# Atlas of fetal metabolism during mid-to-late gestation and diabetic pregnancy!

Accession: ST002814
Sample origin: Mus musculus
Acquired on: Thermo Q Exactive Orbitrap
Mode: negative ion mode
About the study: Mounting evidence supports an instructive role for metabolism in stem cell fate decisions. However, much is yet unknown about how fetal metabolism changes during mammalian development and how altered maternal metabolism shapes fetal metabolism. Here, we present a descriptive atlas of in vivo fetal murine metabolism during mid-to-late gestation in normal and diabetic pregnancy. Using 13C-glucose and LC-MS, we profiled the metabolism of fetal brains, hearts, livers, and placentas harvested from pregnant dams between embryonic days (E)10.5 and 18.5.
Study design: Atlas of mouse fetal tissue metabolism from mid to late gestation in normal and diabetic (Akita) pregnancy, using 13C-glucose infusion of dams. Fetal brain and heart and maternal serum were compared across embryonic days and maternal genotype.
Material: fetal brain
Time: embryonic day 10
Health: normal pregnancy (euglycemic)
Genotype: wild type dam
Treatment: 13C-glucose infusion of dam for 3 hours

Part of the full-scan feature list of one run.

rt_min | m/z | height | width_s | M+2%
4.18 | 167.016 | 1.2e4 | 33 | -
4.23 | 317.016 | 6.5e4 | 33 | -
4.23 | 92.037 | 5.0e4 | 26 | -
4.23 | 79.956 | 5.0e4 | 155 | -
4.23 | 279.125 | 3.8e4 | 23 | -
4.23 | 110.023 | 3.5e4 | 39 | -
4.23 | 350.108 | 2.3e4 | 43 | -
4.23 | 316.020 | 2.3e4 | 19 | -
4.23 | 300.144 | 2.2e4 | 16 | -
4.23 | 305.087 | 2.0e4 | 20 | -
4.23 | 328.045 | 1.8e4 | 33 | -
4.23 | 335.901 | 1.8e4 | 98 | -
4.23 | 244.118 | 1.7e4 | 68 | -
4.23 | 94.982 | 1.5e4 | 107 | -
4.23 | 172.992 | 1.2e4 | 23 | -
4.29 | 189.054 | 1.7e5 | 23 | 53
4.29 | 233.083 | 1.1e5 | 23 | -
4.29 | 359.124 | 5.2e4 | 46 | -
4.29 | 238.043 | 5.1e4 | 30 | -
4.29 | 188.051 | 4.4e4 | 26 | -
4.29 | 137.023 | 4.0e4 | 30 | -
4.29 | 223.038 | 3.8e4 | 26 | -
4.29 | 115.019 | 3.7e4 | 26 | -
4.29 | 382.052 | 3.4e4 | 36 | -
4.29 | 232.087 | 2.7e4 | 19 | -
4.29 | 201.057 | 2.6e4 | 23 | -
4.29 | 263.094 | 2.3e4 | 16 | -
4.29 | 195.032 | 2.1e4 | 19 | -
4.29 | 94.991 | 2.1e4 | 62 | -
4.29 | 174.040 | 2.1e4 | 39 | -
4.29 | 162.076 | 1.6e4 | 23 | -
4.29 | 120.044 | 1.5e4 | 33 | -
4.35 | 224.021 | 1.2e5 | 19 | -
4.35 | 193.061 | 1.1e5 | 23 | -
4.35 | 164.034 | 8.2e4 | 39 | -
4.35 | 162.022 | 7.3e4 | 30 | -
4.35 | 291.996 | 6.1e4 | 26 | -
4.35 | 287.989 | 5.9e4 | 26 | -
4.35 | 172.060 | 4.8e4 | 36 | -
4.35 | 363.081 | 4.7e4 | 36 | -
